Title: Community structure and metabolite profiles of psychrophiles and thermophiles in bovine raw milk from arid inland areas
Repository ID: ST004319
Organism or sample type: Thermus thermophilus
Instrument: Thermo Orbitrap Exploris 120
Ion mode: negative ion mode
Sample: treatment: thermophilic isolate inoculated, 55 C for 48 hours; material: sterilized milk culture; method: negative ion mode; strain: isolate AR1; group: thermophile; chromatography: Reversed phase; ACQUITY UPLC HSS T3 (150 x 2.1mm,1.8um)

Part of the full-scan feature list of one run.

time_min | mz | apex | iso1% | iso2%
5.61 | 329.1529 | 2.3e4 | - | -
5.61 | 174.8874 | 1.6e4 | - | -
5.61 | 161.9359 | 1.5e4 | - | -
5.61 | 827.5663 | 1.4e4 | - | -
5.61 | 457.2533 | 1.2e4 | - | -
5.61 | 423.0808 | 8.7e4 | - | -
5.61 | 424.0775 | 5.1e4 | - | -
5.61 | 369.1380 | 3.9e4 | 35 | -
5.61 | 399.2757 | 2.3e4 | - | -
5.61 | 146.9662 | 2.1e4 | - | -
5.61 | 459.0452 | 2.0e4 | - | -
5.61 | 689.0743 | 1.9e4 | - | -
5.61 | 537.9881 | 1.7e4 | - | -
5.61 | 201.0349 | 1.7e4 | - | -
5.61 | 340.9585 | 1.3e4 | - | -
5.62 | 553.1780 | 8.9e4 | 43 | -
5.62 | 529.0579 | 3.5e4 | - | -
5.62 | 201.9064 | 2.6e4 | - | -
5.62 | 993.2096 | 3.3e4 | - | -
5.62 | 582.0339 | 2.7e4 | - | -
5.62 | 728.3265 | 2.7e4 | - | -
5.62 | 385.3078 | 2.5e4 | - | -
5.62 | 119.0352 | 2.4e4 | - | -
5.62 | 305.1044 | 1.9e4 | - | -
5.62 | 162.9140 | 1.6e4 | - | -
5.62 | 931.6174 | 1.5e4 | - | -
5.63 | 419.3021 | 3.5e4 | - | -
5.63 | 134.0475 | 2.8e4 | - | -
5.63 | 409.2458 | 2.4e4 | - | -
5.63 | 623.2577 | 2.3e4 | - | -
5.63 | 178.0512 | 1.9e4 | - | -
5.63 | 116.0356 | 1.8e4 | - | -
5.63 | 370.2441 | 1.8e4 | - | -
5.63 | 200.9866 | 1.7e4 | - | -
5.63 | 701.6136 | 1.5e4 | - | -
5.63 | 690.1409 | 1.3e4 | - | -
5.63 | 212.8349 | 1.3e4 | - | -
5.63 | 705.4720 | 2.3e4 | - | -
5.63 | 256.0735 | 2.3e4 | - | -
5.63 | 504.0560 | 2.0e4 | - | -
